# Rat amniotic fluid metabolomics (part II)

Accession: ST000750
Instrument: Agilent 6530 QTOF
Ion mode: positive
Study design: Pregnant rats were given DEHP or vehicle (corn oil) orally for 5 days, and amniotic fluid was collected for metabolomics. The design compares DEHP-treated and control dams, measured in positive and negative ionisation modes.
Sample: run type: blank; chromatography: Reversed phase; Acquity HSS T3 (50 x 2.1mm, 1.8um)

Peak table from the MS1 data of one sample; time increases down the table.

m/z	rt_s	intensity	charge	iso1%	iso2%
366.206	406	2.2e4	2	39	-
381.699	408	4.3e3	2	49	-
198.054	410	4.0e3	-	-	-
377.143	411	8.2e3	1	17	-
255.129	412	6.5e3	1	23	-
264.196	414	1.3e4	1	19	-
396.892	415	5.7e3	3	72	-
363.163	416	1.5e4	1	15	-
500.595	416	4.8e3	3	88	-
385.245	418	5.0e3	1	27	-
448.233	418	3.6e3	3	69	-
378.212	420	1.2e4	3	60	-
260.186	421	2.6e4	1	19	-
183.079	422	1.0e4	2	22	-
528.794	422	1.0e4	2	57	-
327.202	422	2.3e4	1	17	-
344.229	422	1.7e4	1	15	-
365.151	422	4.9e3	-	-	-
297.138	423	5.3e3	1	26	-
143.998	425	4.0e3	-	-	-
260.012	428	4.3e3	-	-	-
260.010	428	3.6e3	-	-	-
332.666	429	6.4e3	1	18	-
196.095	429	3.8e3	-	-	-
500.594	433	4.7e3	3	86	-
279.171	433	6.2e3	1	18	-
215.126	436	7.7e3	1	17	-
584.808	438	1.1e4	2	74	-
211.130	441	4.2e3	-	-	-
283.008	442	1.1e4	-	-	-
285.008	442	1.0e4	1	15	-
143.032	442	5.4e3	-	-	-
228.064	443	8.0e3	-	-	-
206.082	443	1.4e4	1	18	-
501.252	444	1.2e4	3	85	-
501.584	444	8.6e3	3	60	-
283.133	444	1.1e4	1	20	11
182.565	444	7.0e3	-	-	-
311.129	444	4.3e3	1	19	-
355.859	445	2.8e4	3	68	-
329.140	445	8.8e3	1	25	-
533.284	445	4.8e3	2	72	-
375.518	447	1.7e4	3	58	-
189.102	447	4.2e3	-	-	-
562.772	447	3.7e3	2	74	-
215.126	449	4.4e3	1	17	-
447.250	455	5.5e3	-	-	-
538.785	456	1.6e4	2	66	-
549.775	456	7.4e3	2	52	-
353.522	456	6.4e3	3	68	-
372.176	456	3.5e3	3	64	-
147.058	457	9.3e3	-	-	-
264.196	457	6.0e3	-	-	-
146.061	458	3.8e3	-	-	-
211.144	460	9.8e3	1	13	-
362.242	461	5.4e3	1	24	-
221.080	463	6.3e3	-	-	-
447.585	465	3.9e3	-	-	-
421.170	465	5.8e3	1	22	-
244.138	465	4.3e3	-	-	-
334.691	466	9.7e3	2	30	-
407.190	471	1.7e4	1	20	-
419.955	472	1.1e4	-	-	-
419.705	473	9.3e3	2	59	-
211.144	473	9.7e3	1	16	-
559.270	473	4.1e3	3	99	-
239.092	474	5.8e3	-	-	-
268.191	474	6.5e3	1	19	-
450.745	475	5.4e3	2	56	-
238.100	476	9.8e3	-	-	-
240.097	476	3.8e3	-	-	-
431.744	476	3.7e3	2	40	-
388.254	477	2.4e4	1	17	3
205.092	477	1.5e4	2	20	-
304.213	477	1.1e4	1	19	-
409.179	477	5.6e3	1	24	-
156.139	481	6.9e3	1	12	-
184.993	481	3.6e3	-	-	-
174.150	482	6.8e3	1	13	-
196.131	482	2.2e4	-	-	-
613.270	482	3.7e3	1	28	-
622.054	484	5.4e3	-	-	-
622.306	484	4.9e3	-	-	-
621.805	485	3.7e3	-	-	-
211.144	486	7.2e3	1	16	-
402.221	486	3.6e3	2	43	-
260.680	487	2.0e4	2	38	-
506.030	489	6.7e3	2	68	-
419.241	490	1.1e4	-	-	-
506.278	490	1.0e4	-	-	-
253.641	490	7.1e3	1	7	-
321.672	490	2.0e4	2	42	-
366.844	490	1.5e4	3	67	-
210.125	490	6.3e3	2	26	-
552.770	490	5.7e3	2	70	-
378.541	492	1.3e4	3	65	-
218.013	492	6.4e3	-	-	-
488.767	495	4.7e3	2	58	-
307.113	495	3.8e3	1	17	-
197.081	496	4.0e3	-	-	-
